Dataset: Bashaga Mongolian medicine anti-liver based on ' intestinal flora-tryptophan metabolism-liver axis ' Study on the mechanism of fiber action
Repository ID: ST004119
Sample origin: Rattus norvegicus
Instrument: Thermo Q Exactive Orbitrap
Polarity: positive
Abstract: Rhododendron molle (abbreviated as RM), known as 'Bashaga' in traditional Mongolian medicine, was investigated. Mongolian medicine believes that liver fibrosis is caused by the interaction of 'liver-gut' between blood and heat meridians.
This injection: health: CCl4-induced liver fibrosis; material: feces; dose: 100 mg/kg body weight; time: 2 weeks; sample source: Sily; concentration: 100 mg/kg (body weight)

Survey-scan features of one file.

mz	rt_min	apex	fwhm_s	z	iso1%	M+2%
661.5241	8.00	1.3e6	15	1	36	-
465.1648	8.00	7.3e5	9	-	-	-
728.4052	8.00	2.9e5	39	-	-	-
483.3077	8.00	2.8e5	15	-	-	-
461.3260	8.00	2.6e5	52	-	-	-
483.3444	8.03	2.0e6	9	1	31	-
261.2212	8.03	1.6e6	9	-	-	-
370.2949	8.03	1.5e6	7	-	-	-
407.3305	8.03	1.1e6	11	1	34	-
423.3254	8.03	8.8e5	33	-	-	-
367.2992	8.03	7.2e5	9	-	-	-
243.2107	8.03	6.7e5	11	-	-	-
461.3628	8.03	4.9e5	9	-	-	-
112.5199	8.03	3.6e5	24	-	-	-
374.3262	8.03	3.5e5	9	-	-	-
556.3686	8.03	1.8e5	18	-	-	-
353.2677	8.07	2.5e6	18	1	21	-
522.3552	8.07	1.5e6	9	-	-	-
468.3683	8.07	1.3e6	9	-	-	-
401.3412	8.07	1.1e6	13	1	28	-
459.3468	8.07	1.0e6	11	1	35	-
454.3887	8.07	8.7e5	11	-	-	-
384.3338	8.07	2.5e5	31	-	-	-
393.2609	8.11	1.4e6	22	1	20	-
455.3516	8.11	1.2e6	11	1	33	-
431.3126	8.11	7.3e5	13	-	-	-
427.2834	8.11	2.4e5	24	-	-	-
387.2890	8.14	7.8e5	11	-	-	-
369.2785	8.14	6.8e5	11	-	-	-
397.3099	8.14	6.6e5	28	1	30	-
626.3653	8.14	6.1e5	9	-	-	-
421.3096	8.14	5.5e5	7	-	-	-
481.3286	8.14	4.8e5	22	1	29	-
502.2902	8.14	3.8e5	17	-	-	-
467.3150	8.14	3.5e5	13	-	-	-
369.3149	8.14	2.7e5	20	-	-	-
387.2525	8.14	1.9e5	11	-	-	-
333.2034	8.18	7.9e5	9	-	-	-
543.2908	8.18	7.2e5	15	1	35	-
565.2729	8.18	3.4e5	20	-	-	-
373.2373	8.18	2.5e5	20	-	-	-
108.0232	8.18	2.0e5	85	-	-	-
399.3619	8.18	1.8e5	57	-	-	-
313.2734	8.22	1.9e6	11	-	-	-
355.2629	8.22	1.3e6	15	1	24	-
554.4202	8.22	1.2e6	13	-	-	-
295.2630	8.22	8.4e5	24	1	21	-
383.2940	8.22	7.5e5	9	-	-	-
331.2840	8.22	3.1e5	11	-	-	-
408.2930	8.22	2.5e5	9	-	-	-
371.2791	8.22	2.4e5	17	-	-	-
401.3045	8.22	2.1e5	17	-	-	-
144.0656	8.25	8.7e5	13	-	-	-
337.2735	8.25	8.2e5	9	-	-	-
501.3028	8.25	4.7e5	13	-	-	-
659.3533	8.25	2.7e5	24	-	-	-
317.2682	8.25	2.3e5	20	-	-	-
502.3589	8.25	1.9e5	31	-	-	-
293.2472	8.29	2.3e6	26	1	27	-
423.3619	8.29	2.2e6	13	1	37	-
441.3724	8.29	1.9e6	11	1	34	-
385.3463	8.29	1.3e6	13	1	32	-
463.3420	8.29	5.1e5	24	1	30	-
312.3622	8.29	5.0e5	20	-	-	-
271.2265	8.29	4.4e5	13	-	-	-
453.3567	8.29	3.7e5	17	-	-	-
473.3081	8.29	2.9e5	17	-	-	-
542.5141	8.29	2.9e5	70	-	-	-
403.2841	8.29	2.1e5	15	-	-	-
195.9936	8.29	2.0e5	107	-	-	-
315.2682	8.29	1.9e5	13	-	-	-
505.3510	8.29	1.9e5	83	-	-	-
193.1588	8.33	2.3e6	11	-	-	-
189.1638	8.33	1.9e6	11	-	-	-
177.1638	8.33	1.9e6	11	-	-	-
441.3364	8.33	1.6e6	35	1	29	-
233.1899	8.33	1.6e6	11	-	-	-
391.3357	8.33	1.4e6	9	-	-	-
221.1899	8.33	1.3e6	9	-	-	-
203.1794	8.33	1.3e6	11	-	-	-
245.1899	8.33	1.1e6	11	-	-	-
215.1794	8.33	1.1e6	11	-	-	-
207.1744	8.33	1.1e6	11	-	-	-
201.1637	8.33	1.1e6	11	-	-	-
237.2211	8.33	9.0e5	11	-	-	-
149.1325	8.33	8.6e5	11	-	-	-
147.1168	8.33	8.1e5	11	-	-	-
259.2055	8.33	7.5e5	11	-	-	-
313.2520	8.33	7.2e5	6	-	-	-
255.2317	8.33	6.8e5	11	-	-	-
229.1950	8.33	6.7e5	11	-	-	-
247.2055	8.33	6.0e5	11	-	-	-
411.3255	8.33	5.8e5	17	-	-	-
327.2681	8.33	5.3e5	11	-	-	-
217.1951	8.33	5.1e5	13	-	-	-
405.2998	8.33	4.8e5	11	-	-	-
485.3612	8.33	4.4e5	9	-	-	-
123.1170	8.33	4.3e5	11	-	-	-
389.2672	8.33	4.3e5	17	-	-	-
347.2578	8.33	4.1e5	9	-	-	-
